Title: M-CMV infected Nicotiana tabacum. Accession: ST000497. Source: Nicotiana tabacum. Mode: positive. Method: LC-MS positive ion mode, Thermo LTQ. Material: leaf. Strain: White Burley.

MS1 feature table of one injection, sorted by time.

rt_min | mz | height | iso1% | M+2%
1.49 | 198.1 | 5.3e4 | - | -
1.49 | 486.4 | 2.5e4 | 50 | -
1.49 | 435.3 | 1.8e4 | - | -
1.49 | 522.1 | 1.4e4 | - | -
1.49 | 220.1 | 1.4e4 | - | -
1.49 | 230.2 | 1.2e4 | - | -
1.49 | 389.3 | 1.1e4 | - | -
1.50 | 199.0 | 3.0e4 | - | -
1.50 | 284.2 | 2.3e4 | - | -
1.50 | 197.0 | 2.2e4 | - | -
1.50 | 328.3 | 1.2e4 | - | -
1.50 | 475.4 | 1.2e4 | - | -
1.51 | 217.1 | 4.1e4 | - | -
1.51 | 200.1 | 2.1e4 | - | -
1.51 | 146.1 | 1.6e4 | - | -
1.52 | 525.1 | 2.2e4 | 42 | -
1.52 | 367.1 | 1.6e4 | - | -
1.52 | 369.2 | 1.3e4 | - | -
1.52 | 321.1 | 1.3e4 | - | -
1.52 | 338.3 | 1.3e4 | - | -
1.52 | 501.9 | 1.2e4 | - | -
1.52 | 327.1 | 1.1e4 | - | -
1.53 | 82.9 | 6.9e4 | - | -
1.53 | 157.1 | 6.1e4 | - | -
1.53 | 590.1 | 4.2e4 | 33 | -
1.53 | 297.0 | 3.4e4 | - | -
1.53 | 219.1 | 3.0e4 | - | -
1.53 | 89.1 | 2.8e4 | - | -
1.53 | 368.3 | 2.4e4 | - | -
1.53 | 370.3 | 2.1e4 | - | -
1.53 | 412.2 | 1.8e4 | - | -
1.53 | 346.2 | 1.8e4 | - | -
1.53 | 291.1 | 1.8e4 | - | -
1.53 | 86.1 | 1.6e4 | - | -
1.53 | 366.4 | 1.5e4 | - | -
1.53 | 461.3 | 1.4e4 | - | -
1.53 | 455.9 | 1.2e4 | - | -
1.53 | 480.1 | 1.2e4 | - | -
1.53 | 592.9 | 1.1e4 | - | -
1.53 | 433.8 | 1.1e4 | - | -
1.53 | 347.2 | 3.7e4 | - | -
1.53 | 296.2 | 1.9e4 | - | -
1.53 | 421.1 | 1.9e4 | - | -
1.53 | 337.3 | 1.6e4 | - | -
1.53 | 527.2 | 1.3e4 | - | -
1.54 | 218.1 | 2.7e4 | - | -
1.54 | 587.1 | 2.4e4 | - | -
1.54 | 475.0 | 1.3e4 | - | -
1.55 | 410.0 | 3.0e4 | - | -
1.55 | 262.2 | 2.5e4 | - | -
1.55 | 344.1 | 1.4e4 | - | -
1.55 | 308.6 | 1.2e4 | - | -
1.56 | 680.2 | 5.1e4 | 26 | 6
1.56 | 224.1 | 2.3e4 | - | -
1.56 | 300.2 | 1.6e4 | - | -
1.56 | 462.5 | 1.5e4 | 35 | 18
1.56 | 306.2 | 1.4e4 | - | -
1.56 | 229.2 | 1.2e4 | - | -
1.56 | 292.3 | 1.1e4 | - | -
1.57 | 101.0 | 2.5e4 | - | -
1.57 | 139.1 | 1.9e4 | - | -
1.57 | 302.2 | 1.3e4 | - | -
1.57 | 460.5 | 1.2e4 | - | -
1.57 | 180.1 | 5.8e4 | - | -
1.57 | 247.1 | 5.5e4 | 25 | -
1.57 | 236.0 | 3.4e4 | - | -
1.57 | 446.1 | 1.9e4 | - | -
1.57 | 252.1 | 1.7e4 | - | -
1.57 | 375.3 | 1.6e4 | 27 | -
1.57 | 251.2 | 1.3e4 | - | -
1.58 | 91.0 | 6.3e4 | - | -
1.58 | 324.8 | 3.7e4 | 32 | -
1.58 | 245.9 | 2.6e4 | - | -
1.58 | 127.1 | 2.0e4 | - | -
1.58 | 323.2 | 1.3e4 | - | -
1.58 | 80.2 | 1.2e4 | - | -
1.59 | 315.2 | 1.9e4 | - | -
1.59 | 152.1 | 3.4e4 | - | -
1.59 | 294.1 | 2.2e4 | - | -
1.59 | 235.2 | 2.1e4 | - | -
1.59 | 368.2 | 1.1e4 | - | -
1.60 | 258.1 | 1.6e4 | - | -
1.61 | 257.0 | 5.0e4 | - | -
1.61 | 122.1 | 3.4e4 | - | -
1.61 | 189.1 | 3.3e4 | - | -
1.61 | 511.5 | 2.2e4 | 19 | -
1.61 | 301.2 | 1.2e4 | - | -
1.61 | 569.5 | 1.1e4 | - | -
1.61 | 232.1 | 1.1e4 | - | -
1.62 | 105.1 | 2.6e4 | - | -
1.62 | 328.1 | 1.8e4 | - | -
1.62 | 237.0 | 1.2e4 | - | -
1.62 | 440.1 | 1.1e4 | - | -
1.63 | 140.1 | 1.2e4 | - | -
1.63 | 240.3 | 3.6e4 | - | -
1.63 | 228.1 | 1.2e4 | - | -
1.65 | 474.4 | 6.0e4 | 19 | -
1.65 | 374.2 | 3.2e4 | - | -
1.65 | 324.5 | 3.2e4 | - | -
1.65 | 226.1 | 2.5e4 | - | -
1.65 | 303.5 | 2.1e4 | - | -
1.65 | 486.5 | 1.7e4 | - | -
1.65 | 305.2 | 1.5e4 | - | -
1.65 | 271.2 | 1.5e4 | - | -
1.65 | 158.2 | 1.3e4 | - | -
1.65 | 262.3 | 3.8e4 | - | -
1.65 | 238.3 | 2.3e4 | - | -
1.65 | 179.1 | 1.7e4 | - | -
1.65 | 144.1 | 1.6e4 | - | -
1.66 | 221.1 | 2.5e4 | - | -
1.66 | 325.0 | 2.0e4 | - | -
1.66 | 191.0 | 1.9e4 | - | -
1.67 | 397.1 | 2.0e4 | - | -
1.67 | 375.3 | 1.7e4 | - | -
1.67 | 390.5 | 1.3e4 | - | -
1.67 | 267.3 | 1.1e4 | - | -
1.67 | 371.3 | 2.4e4 | - | -
1.67 | 222.1 | 1.8e4 | - | -
1.67 | 481.3 | 1.3e4 | 48 | -
1.68 | 396.3 | 4.2e4 | - | -
1.68 | 270.2 | 3.8e4 | - | -
1.68 | 320.1 | 2.8e4 | 28 | -
1.68 | 443.5 | 2.1e4 | - | -
1.68 | 253.2 | 2.0e4 | - | -
1.68 | 633.4 | 1.2e4 | 28 | -
1.69 | 328.1 | 2.8e4 | - | -
1.69 | 263.2 | 1.8e4 | - | -
1.69 | 252.2 | 1.6e4 | - | -
1.70 | 251.2 | 4.6e4 | - | -
1.70 | 234.1 | 2.9e4 | - | -
1.70 | 162.1 | 2.8e4 | - | -
1.70 | 256.1 | 2.2e4 | - | -
1.70 | 264.2 | 1.2e4 | - | -
1.70 | 213.0 | 4.6e4 | - | -
1.70 | 148.0 | 2.8e4 | - | -
1.70 | 483.7 | 2.6e4 | 27 | -
1.70 | 307.4 | 1.5e4 | - | -
1.70 | 372.3 | 1.4e4 | - | -
1.70 | 394.5 | 1.3e4 | - | -
1.70 | 360.6 | 1.2e4 | - | -
1.70 | 458.9 | 1.2e4 | - | -
1.70 | 273.1 | 1.2e4 | - | -
1.70 | 354.2 | 1.1e4 | - | -
1.70 | 275.2 | 1.1e4 | - | -
1.71 | 238.1 | 4.1e4 | - | -
1.71 | 326.1 | 1.9e4 | - | -
1.71 | 365.5 | 1.5e4 | - | -
1.72 | 366.0 | 6.4e4 | 20 | -
1.72 | 119.0 | 3.0e4 | - | -
1.72 | 119.9 | 2.6e4 | - | -
1.72 | 356.3 | 1.1e4 | - | -
1.72 | 230.2 | 1.7e4 | - | -
1.72 | 374.1 | 1.6e4 | - | -
1.73 | 538.3 | 5.6e4 | 27 | 17
1.73 | 358.1 | 3.5e4 | - | -
1.74 | 206.1 | 2.8e4 | - | -
1.74 | 177.1 | 1.6e4 | - | -
1.75 | 383.2 | 3.0e4 | 28 | 13
1.75 | 315.7 | 1.4e4 | - | -
1.75 | 409.1 | 1.3e4 | 42 | -
1.75 | 80.2 | 1.3e4 | - | -
1.75 | 258.4 | 6.5e4 | 26 | -
1.75 | 392.2 | 4.2e4 | - | -
1.75 | 281.2 | 3.8e4 | - | -
1.75 | 282.2 | 3.8e4 | 25 | -
1.75 | 443.4 | 2.6e4 | 40 | -
1.75 | 789.7 | 2.3e4 | 52 | 24
1.75 | 352.2 | 1.2e4 | - | -
1.76 | 262.0 | 3.5e4 | - | -
1.76 | 243.3 | 2.2e4 | - | -
1.76 | 235.2 | 2.1e4 | - | -
1.76 | 244.1 | 1.3e4 | - | -
1.76 | 317.3 | 1.2e4 | - | -
1.77 | 391.1 | 4.7e4 | - | -
1.77 | 275.1 | 2.3e4 | - | -
1.77 | 266.0 | 1.7e4 | - | -
1.77 | 265.2 | 1.2e4 | - | -
1.77 | 306.1 | 1.2e4 | - | -
1.78 | 325.0 | 1.5e4 | - | -
1.79 | 318.1 | 3.8e4 | - | -
1.80 | 236.0 | 3.3e4 | - | -
1.80 | 128.1 | 2.5e4 | - | -
1.80 | 272.1 | 1.5e4 | - | -
1.80 | 114.1 | 4.3e4 | - | -
1.80 | 184.1 | 4.0e4 | - | -
1.80 | 395.3 | 2.0e4 | - | -
1.80 | 789.7 | 2.0e4 | 40 | -
1.80 | 403.5 | 1.7e4 | - | -
1.80 | 158.2 | 1.3e4 | - | -
1.81 | 242.1 | 6.8e4 | - | -
1.81 | 461.0 | 6.3e4 | 31 | 25
1.81 | 319.2 | 2.9e4 | - | -
1.81 | 307.2 | 2.0e4 | - | -
1.81 | 239.0 | 1.6e4 | - | -
1.81 | 497.5 | 1.4e4 | - | -
1.81 | 493.2 | 1.3e4 | 44 | -
1.82 | 190.1 | 2.4e4 | - | -
1.82 | 381.7 | 1.5e4 | - | -
1.82 | 320.2 | 1.5e4 | - | -
1.83 | 162.1 | 2.6e4 | - | -
1.83 | 286.2 | 2.1e4 | - | -
1.83 | 208.1 | 1.4e4 | - | -
1.83 | 382.2 | 1.2e4 | - | -
1.83 | 335.2 | 2.6e4 | - | -
1.83 | 232.1 | 1.4e4 | - | -
1.84 | 304.1 | 6.9e4 | - | -
1.84 | 201.0 | 3.8e4 | - | -
1.84 | 324.3 | 1.4e4 | - | -
1.85 | 301.2 | 1.3e4 | - | -
1.86 | 627.6 | 2.9e4 | 38 | 11
1.86 | 177.1 | 1.5e4 | - | -
1.86 | 283.2 | 1.1e4 | - | -
1.86 | 282.2 | 3.3e4 | - | -
1.87 | 364.1 | 3.2e4 | - | -
1.87 | 295.9 | 2.9e4 | - | -
1.87 | 187.1 | 2.1e4 | - | -
1.87 | 219.2 | 1.3e4 | - | -
1.87 | 440.3 | 1.1e4 | - | -
1.88 | 298.1 | 4.5e4 | - | -
1.88 | 388.3 | 3.3e4 | - | -
1.88 | 389.2 | 2.6e4 | - | -
1.88 | 144.1 | 1.8e4 | - | -
1.88 | 337.3 | 1.8e4 | - | -
1.88 | 303.4 | 2.6e4 | - | -
1.88 | 143.1 | 1.6e4 | - | -
1.88 | 365.2 | 1.4e4 | - | -
1.88 | 308.3 | 1.3e4 | - | -
1.88 | 313.2 | 1.1e4 | - | -
1.89 | 302.3 | 5.9e4 | - | -
1.89 | 322.3 | 3.8e4 | 28 | -
1.89 | 246.0 | 2.7e4 | - | -
1.89 | 336.2 | 1.4e4 | - | -
1.89 | 468.6 | 1.1e4 | - | -
1.90 | 452.1 | 4.1e4 | 43 | 20
1.90 | 194.0 | 3.0e4 | - | -
1.90 | 342.0 | 2.6e4 | - | -
1.90 | 486.4 | 2.5e4 | 43 | -
1.90 | 305.1 | 2.0e4 | - | -
1.90 | 82.2 | 1.9e4 | - | -
1.90 | 446.3 | 1.5e4 | - | -
1.90 | 369.1 | 1.5e4 | - | -
1.90 | 368.2 | 1.4e4 | - | -
1.90 | 610.2 | 1.1e4 | - | -
1.90 | 335.3 | 1.1e4 | - | -
1.90 | 343.1 | 6.5e4 | - | -
1.90 | 170.2 | 6.0e4 | - | -
1.90 | 247.1 | 4.2e4 | - | -
1.90 | 485.4 | 2.9e4 | - | -
1.90 | 451.1 | 2.6e4 | - | -
1.90 | 450.1 | 2.4e4 | - | -
1.90 | 627.6 | 2.3e4 | 31 | 22
1.90 | 521.3 | 1.5e4 | 47 | -
1.90 | 245.2 | 1.5e4 | - | -
1.90 | 367.2 | 1.4e4 | - | -
1.90 | 441.1 | 1.4e4 | - | -
1.90 | 273.2 | 1.4e4 | - | -
1.90 | 536.2 | 1.3e4 | - | -
1.90 | 193.2 | 1.2e4 | - | -
1.91 | 339.0 | 6.7e4 | 19 | 17
1.91 | 336.9 | 4.5e4 | - | -
1.91 | 338.1 | 3.3e4 | - | -
1.91 | 296.1 | 1.7e4 | - | -
1.92 | 249.1 | 2.6e4 | - | -
1.92 | 714.2 | 2.6e4 | 28 | -
1.92 | 430.1 | 2.5e4 | - | -
1.92 | 445.1 | 2.2e4 | - | -
1.92 | 250.1 | 1.9e4 | - | -
1.92 | 311.2 | 1.2e4 | - | -
1.92 | 352.8 | 3.1e4 | - | -
1.92 | 297.0 | 2.3e4 | - | -
1.92 | 295.3 | 2.1e4 | - | -
1.92 | 248.3 | 1.8e4 | - | -
1.92 | 328.0 | 1.8e4 | - | -
1.92 | 556.2 | 1.5e4 | - | -
1.93 | 392.1 | 1.8e4 | - | -
1.93 | 226.1 | 1.8e4 | - | -
1.93 | 419.3 | 1.7e4 | 35 | 27
1.93 | 432.7 | 1.6e4 | - | -
1.93 | 353.1 | 1.1e4 | - | -
1.94 | 298.1 | 2.5e4 | 32 | -
1.94 | 615.5 | 2.2e4 | 24 | -
1.94 | 227.1 | 1.6e4 | - | -
1.94 | 100.0 | 5.1e4 | - | -
1.94 | 192.1 | 1.9e4 | - | -
1.95 | 225.2 | 5.5e4 | - | -
1.95 | 294.2 | 3.9e4 | - | -
1.95 | 449.3 | 2.0e4 | - | -
1.95 | 440.6 | 1.2e4 | - | -
1.95 | 233.1 | 1.2e4 | - | -
1.95 | 325.1 | 1.1e4 | - | -
1.96 | 324.2 | 3.0e4 | - | -
1.96 | 323.3 | 1.3e4 | - | -
1.96 | 219.2 | 3.3e4 | - | -
1.96 | 221.2 | 1.4e4 | - | -
1.96 | 240.9 | 1.3e4 | - | -
1.97 | 374.2 | 2.5e4 | - | -
1.97 | 155.0 | 2.0e4 | - | -
1.97 | 512.2 | 1.2e4 | - | -
1.98 | 206.0 | 5.3e4 | - | -
1.98 | 260.2 | 5.2e4 | 16 | -
1.98 | 619.4 | 2.2e4 | 38 | -
1.98 | 237.1 | 2.0e4 | - | -
1.98 | 302.1 | 1.6e4 | - | -
1.98 | 483.5 | 1.2e4 | - | -
1.98 | 153.1 | 4.5e4 | - | -
1.98 | 408.0 | 1.7e4 | - | -
1.98 | 633.5 | 1.7e4 | 47 | -
1.99 | 194.3 | 6.5e4 | - | -
1.99 | 399.4 | 1.8e4 | - | -
1.99 | 284.2 | 1.5e4 | - | -
1.99 | 293.1 | 1.2e4 | - | -
2.00 | 319.2 | 1.7e4 | - | -
2.00 | 285.1 | 1.1e4 | - | -
2.01 | 334.0 | 4.5e4 | 29 | -
2.01 | 307.2 | 2.0e4 | - | -
2.01 | 342.0 | 1.3e4 | - | -
2.01 | 278.5 | 4.7e4 | - | -
2.01 | 182.1 | 4.0e4 | - | -
2.02 | 353.3 | 2.7e4 | - | -
2.03 | 458.4 | 2.2e4 | 37 | -
2.03 | 415.4 | 1.7e4 | 29 | -
2.03 | 347.6 | 1.3e4 | - | -
2.04 | 212.1 | 6.5e4 | - | -
2.04 | 425.3 | 1.7e4 | 44 | -
2.04 | 277.1 | 1.1e4 | - | -
2.05 | 236.0 | 2.7e4 | - | -
2.05 | 295.8 | 2.5e4 | - | -
2.05 | 414.0 | 1.9e4 | - | -
2.05 | 461.8 | 1.3e4 | - | -
2.05 | 433.3 | 1.1e4 | - | -
2.05 | 484.4 | 1.1e4 | - | -
2.06 | 178.1 | 6.8e4 | - | -
2.06 | 91.0 | 6.1e4 | - | -
2.06 | 449.2 | 3.7e4 | 22 | -
2.06 | 268.2 | 2.2e4 | - | -
2.06 | 440.9 | 1.8e4 | - | -
2.06 | 324.5 | 1.3e4 | - | -
2.06 | 320.2 | 1.2e4 | - | -
2.06 | 188.1 | 4.9e4 | - | -
2.06 | 204.1 | 4.0e4 | - | -
2.06 | 189.1 | 2.3e4 | - | -
2.06 | 295.2 | 1.8e4 | - | -
2.06 | 246.0 | 1.7e4 | - | -
2.06 | 233.2 | 1.5e4 | - | -
2.06 | 86.1 | 1.2e4 | - | -
2.07 | 165.0 | 2.6e4 | - | -
2.07 | 175.0 | 1.9e4 | - | -
2.07 | 440.7 | 1.6e4 | - | -
2.08 | 100.0 | 1.7e4 | - | -
2.08 | 140.1 | 1.6e4 | - | -
2.08 | 319.3 | 2.0e4 | - | -
2.08 | 334.2 | 1.3e4 | - | -
2.08 | 346.3 | 1.2e4 | - | -
2.08 | 340.3 | 1.1e4 | - | -
2.09 | 242.2 | 5.1e4 | 23 | -
2.09 | 341.1 | 3.9e4 | 27 | -
2.09 | 403.1 | 1.8e4 | 37 | -
2.09 | 307.1 | 1.5e4 | - | -
2.09 | 261.2 | 1.4e4 | - | -
2.09 | 323.7 | 1.2e4 | - | -
2.09 | 399.6 | 1.1e4 | - | -
2.09 | 504.5 | 1.1e4 | 44 | -
2.10 | 234.1 | 4.7e4 | - | -
2.10 | 461.3 | 2.8e4 | - | -
2.10 | 238.1 | 2.1e4 | - | -
2.10 | 310.1 | 2.0e4 | - | -
2.10 | 484.8 | 1.6e4 | 39 | -
2.11 | 162.1 | 3.2e4 | - | -
2.11 | 157.1 | 2.7e4 | - | -
2.11 | 293.3 | 1.5e4 | - | -
2.12 | 257.1 | 6.0e4 | - | -
2.12 | 193.9 | 1.8e4 | - | -
2.12 | 128.0 | 1.4e4 | - | -
2.12 | 329.5 | 1.3e4 | - | -
2.12 | 390.5 | 1.1e4 | - | -
2.13 | 296.0 | 5.0e4 | 24 | -
2.13 | 385.5 | 2.3e4 | 16 | -
2.13 | 160.2 | 2.1e4 | - | -
2.14 | 332.2 | 4.6e4 | 23 | 14
2.14 | 203.1 | 3.8e4 | - | -
2.14 | 235.1 | 3.2e4 | - | -
2.15 | 359.1 | 2.9e4 | 28 | -
2.15 | 482.3 | 2.8e4 | - | -
2.15 | 364.4 | 1.4e4 | - | -
2.15 | 337.1 | 1.3e4 | - | -
2.15 | 212.1 | 4.5e4 | - | -
2.15 | 444.3 | 2.7e4 | 41 | -
2.15 | 230.1 | 2.7e4 | - | -
2.15 | 247.1 | 2.1e4 | - | -
2.15 | 371.2 | 1.7e4 | - | -
2.16 | 228.2 | 1.9e4 | - | -
2.16 | 370.0 | 1.7e4 | - | -
2.16 | 355.2 | 1.3e4 | - | -
2.16 | 351.5 | 1.1e4 | - | -
2.17 | 475.4 | 5.6e4 | 26 | 12
2.17 | 294.0 | 1.9e4 | - | -
2.17 | 111.0 | 1.2e4 | - | -
2.17 | 352.5 | 1.1e4 | - | -
2.18 | 222.1 | 1.5e4 | - | -
2.18 | 289.3 | 1.4e4 | - | -
